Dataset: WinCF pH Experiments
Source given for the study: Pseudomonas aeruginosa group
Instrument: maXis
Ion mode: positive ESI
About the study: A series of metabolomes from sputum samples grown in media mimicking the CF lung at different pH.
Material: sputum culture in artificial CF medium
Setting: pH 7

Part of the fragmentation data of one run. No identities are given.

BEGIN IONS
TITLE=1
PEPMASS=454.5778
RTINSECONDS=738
98.112 380
123.139 460
128.164 366
137.133 346
138.157 393
166.154 440
167.137 506
172.171 413
177.089 373
190.160 433
205.238 400
228.276 380
230.285 999
233.232 360
267.226 333
307.290 353
308.382 340
321.958 420
352.399 340
401.468 360
436.405 386
452.548 346
END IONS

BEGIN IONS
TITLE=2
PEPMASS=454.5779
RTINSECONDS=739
77.054 443
98.106 504
106.082 434
109.117 504
116.101 469
123.139 565
149.152 617
187.181 582
193.188 391
196.239 460
202.251 539
212.272 973
213.273 495
228.273 391
230.286 999
257.316 391
258.323 947
260.323 434
329.381 434
379.673 469
416.236 408
452.215 417
END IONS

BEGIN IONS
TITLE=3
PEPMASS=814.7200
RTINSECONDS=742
125.008 51
184.082 999
185.083 90
208.010 50
247.255 46
264.280 366
265.287 142
282.291 87
352.374 52
367.153 50
370.384 58
495.589 42
522.618 52
604.632 47
616.634 182
616.739 53
617.640 126
618.660 62
619.650 48
634.646 169
635.647 120
796.707 73
END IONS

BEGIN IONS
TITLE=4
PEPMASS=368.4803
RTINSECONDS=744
81.082 696
95.101 763
97.114 606
101.100 775
115.073 999
121.115 662
125.018 719
146.119 584
151.129 595
152.169 528
178.118 539
193.186 539
198.116 640
202.078 808
247.282 898
285.257 651
293.287 685
309.370 618
310.329 528
310.368 550
324.370 999
366.387 550
END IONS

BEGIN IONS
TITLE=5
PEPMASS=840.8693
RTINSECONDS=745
184.119 625
185.123 230
189.139 264
279.157 878
280.162 420
297.171 999
298.178 177
367.236 155
409.320 208
522.721 208
539.488 176
632.785 158
644.797 267
656.760 136
662.809 242
780.788 186
781.794 122
824.907 226
825.922 146
836.860 230
837.880 270
839.015 167
END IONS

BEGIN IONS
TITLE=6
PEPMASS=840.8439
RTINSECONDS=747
101.093 264
184.117 232
251.149 102
264.327 266
279.147 826
280.151 108
297.163 999
298.168 98
350.218 97
409.312 214
410.310 87
521.468 110
632.770 97
644.783 201
645.794 165
662.793 93
663.800 90
780.753 120
824.887 124
836.847 169
837.849 217
838.856 132
END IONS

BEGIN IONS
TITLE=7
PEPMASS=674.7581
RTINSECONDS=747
99.112 140
107.068 172
111.142 137
124.118 189
136.115 174
148.117 137
165.150 214
177.169 184
192.154 155
195.148 145
201.060 162
311.332 174
457.487 137
465.314 133
494.668 400
536.643 137
576.627 150
655.742 133
671.774 150
672.776 822
672.846 137
674.759 999
END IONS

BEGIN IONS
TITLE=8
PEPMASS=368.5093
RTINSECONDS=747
97.086 401
106.089 623
114.153 683
121.128 435
123.112 452
124.140 444
129.099 376
151.103 555
165.129 555
179.183 999
213.158 495
227.210 444
233.274 376
237.219 401
240.162 410
271.255 512
308.359 461
322.353 376
324.269 384
324.398 563
351.425 384
366.250 495
END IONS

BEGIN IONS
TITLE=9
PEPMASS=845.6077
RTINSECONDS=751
184.072 510
264.269 173
279.088 474
280.088 174
282.277 211
283.279 158
297.096 355
298.100 163
480.510 281
508.542 195
522.588 217
632.630 163
662.634 185
666.633 349
667.633 177
684.644 367
685.649 287
788.608 191
842.843 276
843.610 244
843.841 284
845.609 999
END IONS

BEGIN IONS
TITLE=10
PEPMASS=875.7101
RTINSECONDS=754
124.105 135
305.146 135
323.162 189
324.160 109
366.403 100
536.661 160
575.586 152
576.600 115
577.607 177
578.605 289
579.618 105
601.605 178
602.614 133
603.617 102
604.628 207
605.623 130
681.641 100
689.746 105
872.741 323
873.751 521
873.839 116
875.705 999
END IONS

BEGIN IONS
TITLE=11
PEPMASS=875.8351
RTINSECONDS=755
184.124 156
277.186 116
323.202 197
324.210 143
494.703 119
508.678 144
510.456 128
536.718 124
575.667 239
577.680 455
578.685 236
579.693 224
602.688 122
603.700 284
604.706 116
806.790 149
816.823 115
871.853 119
872.862 460
873.087 127
873.868 370
875.831 999
END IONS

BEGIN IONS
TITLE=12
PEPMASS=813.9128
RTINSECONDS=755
147.023 68
167.047 50
184.125 999
184.175 52
185.128 101
265.182 47
278.230 44
310.363 44
481.466 44
522.745 84
536.719 59
614.771 50
616.773 108
617.775 65
627.718 56
632.812 56
634.790 81
643.697 44
695.872 46
809.606 44
810.897 63
811.829 63
END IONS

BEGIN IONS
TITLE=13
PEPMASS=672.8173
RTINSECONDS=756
102.097 149
107.089 139
124.126 124
125.097 126
149.137 168
166.146 187
214.220 124
222.151 126
239.132 160
274.205 132
283.347 130
291.347 136
311.344 191
317.333 128
325.244 145
337.399 124
495.715 149
515.782 132
634.662 122
670.739 134
670.807 577
672.819 999
END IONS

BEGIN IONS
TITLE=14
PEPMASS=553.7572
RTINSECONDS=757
95.111 117
98.097 99
123.155 146
136.123 143
144.121 124
291.937 113
311.383 224
483.473 131
494.663 157
507.314 118
508.689 999
508.763 102
509.688 434
510.690 314
534.734 122
535.708 111
541.884 102
550.692 120
550.774 487
551.650 143
551.781 627
551.847 124
END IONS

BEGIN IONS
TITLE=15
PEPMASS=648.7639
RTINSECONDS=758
97.082 38
124.109 35
264.324 999
265.327 203
282.336 192
283.343 66
602.748 40
612.736 44
613.739 37
630.746 86
631.760 43
632.764 45
645.735 38
646.755 49
END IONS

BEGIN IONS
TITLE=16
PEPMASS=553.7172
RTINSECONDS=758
110.116 111
112.931 115
128.001 117
132.107 127
175.184 107
177.200 109
192.156 150
200.209 117
270.333 117
296.362 113
459.509 123
461.484 125
508.651 999
509.656 652
510.663 310
518.683 117
520.688 111
535.679 224
538.634 113
550.740 671
550.835 121
551.744 505
END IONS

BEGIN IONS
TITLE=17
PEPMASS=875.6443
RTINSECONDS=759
105.931 77
261.123 91
265.264 93
306.123 95
323.133 206
324.139 132
379.210 77
380.211 75
508.572 95
510.352 91
522.633 82
536.612 118
575.538 247
577.556 255
578.559 134
579.579 104
603.579 175
808.644 79
815.607 89
872.687 360
873.678 258
875.646 999
END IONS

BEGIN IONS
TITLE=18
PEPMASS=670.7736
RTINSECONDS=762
121.143 175
124.117 133
162.138 205
166.135 277
190.143 142
239.110 119
239.133 168
247.223 123
311.375 142
463.376 142
464.434 135
494.681 149
531.602 123
536.706 272
537.714 198
557.600 170
568.890 161
605.748 123
615.707 121
667.569 179
668.768 198
670.772 999
END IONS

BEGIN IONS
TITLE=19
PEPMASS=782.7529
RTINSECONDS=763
123.120 134
162.181 129
175.180 129
184.118 999
185.183 134
240.761 139
279.148 167
305.240 116
353.240 210
466.651 144
494.687 144
502.653 170
508.680 155
554.537 120
721.649 182
722.651 123
723.667 127
768.774 146
778.747 162
780.740 638
781.004 247
782.752 632
END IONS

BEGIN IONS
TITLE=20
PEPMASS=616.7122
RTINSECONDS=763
111.123 207
125.125 130
149.103 125
153.101 137
179.114 151
206.150 128
221.207 158
235.228 135
247.263 125
292.300 130
304.293 167
335.278 142
337.341 139
357.321 135
384.310 125
403.301 132
426.227 135
508.651 158
516.402 181
572.641 125
614.742 128
616.720 999
END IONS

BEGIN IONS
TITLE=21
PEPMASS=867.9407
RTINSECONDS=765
244.255 109
271.000 136
277.190 141
279.172 140
290.260 119
297.189 180
305.195 240
323.213 999
324.214 278
341.229 174
360.254 137
361.273 132
362.273 679
365.234 119
379.293 276
380.290 380
397.306 176
436.370 316
437.380 156
492.459 124
509.470 285
510.470 162
END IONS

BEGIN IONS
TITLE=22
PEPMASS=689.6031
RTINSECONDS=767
162.124 124
181.148 124
189.146 132
195.094 154
219.184 122
222.078 120
225.077 128
239.095 122
241.093 132
264.299 181
353.261 122
508.617 153
518.445 120
577.459 223
577.620 154
578.474 166
579.490 181
619.622 160
647.675 130
686.580 145
687.546 160
689.603 999
END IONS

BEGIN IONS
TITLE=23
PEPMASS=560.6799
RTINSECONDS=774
97.132 63
123.154 52
124.129 62
132.142 68
139.134 53
187.129 56
207.194 57
277.262 63
277.292 55
320.258 72
377.015 69
423.260 58
447.421 69
519.586 66
524.328 53
531.532 55
557.652 57
557.708 63
557.752 74
558.725 114
558.733 86
560.678 999
END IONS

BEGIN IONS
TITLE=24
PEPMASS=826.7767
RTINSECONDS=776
99.002 198
99.061 225
184.104 999
264.314 568
265.319 236
307.135 815
325.149 480
326.154 288
381.217 599
455.291 274
480.407 214
520.597 324
552.622 274
560.589 269
627.629 225
628.711 310
629.709 365
630.764 200
646.725 368
765.690 222
822.734 222
823.815 425
END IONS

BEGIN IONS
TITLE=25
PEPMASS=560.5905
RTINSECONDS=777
101.085 21
124.107 24
135.106 27
165.138 21
179.222 21
206.227 24
222.180 25
240.149 24
246.116 23
251.197 20
296.330 23
319.365 23
334.002 29
386.295 21
458.166 23
463.757 23
467.421 24
520.356 21
543.652 27
557.674 21
558.641 152
560.591 999
END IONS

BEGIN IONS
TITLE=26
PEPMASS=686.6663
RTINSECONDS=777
141.084 115
148.113 112
151.102 192
169.074 143
169.150 98
179.065 135
197.113 186
221.081 166
223.093 136
224.099 126
239.095 458
241.108 999
242.115 149
244.254 104
247.201 115
295.164 140
297.180 166
297.212 112
313.174 197
315.194 220
577.460 119
618.621 115
END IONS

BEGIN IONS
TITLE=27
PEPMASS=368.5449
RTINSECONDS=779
67.064 636
95.109 605
97.094 863
106.095 651
107.080 833
119.124 863
123.157 999
138.105 802
147.175 787
162.119 848
165.178 833
203.089 711
208.135 696
213.179 711
217.265 651
226.233 757
228.199 666
283.355 636
307.367 833
328.330 711
339.417 666
352.757 802
END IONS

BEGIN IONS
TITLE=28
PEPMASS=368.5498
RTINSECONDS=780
88.966 666
93.101 833
95.115 999
109.139 999
121.137 696
133.130 575
135.157 787
157.150 726
160.148 560
172.183 833
173.155 469
184.183 348
213.196 424
228.181 923
243.237 696
244.233 636
249.299 666
265.922 651
309.379 590
312.689 424
335.409 908
341.350 923
END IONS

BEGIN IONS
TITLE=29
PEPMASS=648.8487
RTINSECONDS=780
101.104 446
135.156 484
138.146 507
139.133 438
151.162 446
170.814 430
197.834 484
237.139 438
407.415 515
411.313 438
458.134 438
495.765 577
521.761 476
522.775 430
536.750 592
560.696 469
592.730 430
602.899 461
628.810 584
645.623 476
645.810 768
646.842 999
END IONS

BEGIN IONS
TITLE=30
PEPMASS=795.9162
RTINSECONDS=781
102.123 128
124.128 139
164.063 215
165.063 124
184.136 186
297.199 307
425.460 124
494.730 171
495.739 149
496.713 142
508.718 999
508.784 126
509.722 202
536.757 212
537.763 141
651.748 128
653.772 146
654.774 199
655.775 146
791.822 489
792.826 484
794.095 151
END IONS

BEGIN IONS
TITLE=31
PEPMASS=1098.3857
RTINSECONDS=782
101.105 39
309.379 32
376.283 36
381.278 56
390.306 39
418.432 31
423.268 46
522.772 53
559.693 40
560.634 31
560.690 999
560.893 37
561.696 305
562.696 142
567.537 35
590.712 32
591.708 41
593.722 34
606.756 32
648.606 35
1094.069 34
1096.157 73
END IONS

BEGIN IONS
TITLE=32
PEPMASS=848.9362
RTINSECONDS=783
101.106 143
184.133 371
258.233 131
348.263 421
348.319 127
349.264 131
366.276 148
478.444 156
482.682 153
494.719 191
509.712 191
510.721 155
523.764 260
560.679 162
575.690 144
666.859 127
684.874 194
685.890 177
686.878 141
845.899 280
846.916 182
848.941 999
END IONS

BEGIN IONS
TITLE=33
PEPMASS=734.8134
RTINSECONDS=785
95.114 62
101.104 61
111.152 64
141.835 75
181.109 110
184.134 999
185.134 135
185.157 69
207.139 63
209.144 92
230.214 89
253.153 108
291.273 67
391.390 68
409.404 62
482.696 73
493.548 61
508.711 91
521.570 123
522.767 93
523.770 94
733.072 88
END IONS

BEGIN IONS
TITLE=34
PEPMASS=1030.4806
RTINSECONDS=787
125.123 37
173.202 47
263.114 40
405.321 40
475.919 48
494.730 412
494.837 35
495.583 38
495.737 161
496.733 35
497.731 49
508.711 51
509.707 36
509.735 41
521.423 36
521.680 37
522.691 36
522.772 999
523.777 549
524.777 146
759.821 50
882.791 39
END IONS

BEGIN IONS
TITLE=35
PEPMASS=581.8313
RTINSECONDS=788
95.112 121
151.159 108
170.102 111
171.120 121
215.049 119
218.251 137
246.171 119
332.392 127
387.732 123
389.469 117
463.347 113
490.698 125
492.716 168
520.680 145
520.787 113
533.707 123
536.755 999
537.758 410
538.761 209
563.776 121
564.786 125
579.548 125
END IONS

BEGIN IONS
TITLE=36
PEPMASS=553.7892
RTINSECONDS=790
103.112 32
123.159 43
145.150 40
149.147 35
199.055 34
201.187 48
266.703 32
292.236 36
321.129 41
409.443 37
451.712 40
486.982 39
508.618 55
508.714 999
508.841 59
509.717 466
510.727 118
511.727 57
525.201 34
550.816 67
551.819 83
553.795 37
END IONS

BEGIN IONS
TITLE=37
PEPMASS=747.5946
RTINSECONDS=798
124.083 58
124.999 59
125.072 82
127.151 55
155.011 67
175.153 58
179.185 58
184.073 999
185.077 140
186.078 139
190.025 52
199.058 63
266.261 111
338.155 56
453.349 58
602.533 54
603.542 141
604.538 115
605.548 392
606.552 148
607.555 168
648.640 55
END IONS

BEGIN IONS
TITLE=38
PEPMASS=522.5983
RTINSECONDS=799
121.096 87
125.001 97
150.059 69
152.060 86
155.013 67
179.979 73
201.046 84
203.080 82
204.914 72
213.038 64
223.005 101
247.119 82
251.123 68
264.271 76
268.297 72
271.223 103
279.004 80
369.366 71
380.827 80
440.357 64
451.163 64
522.593 999
END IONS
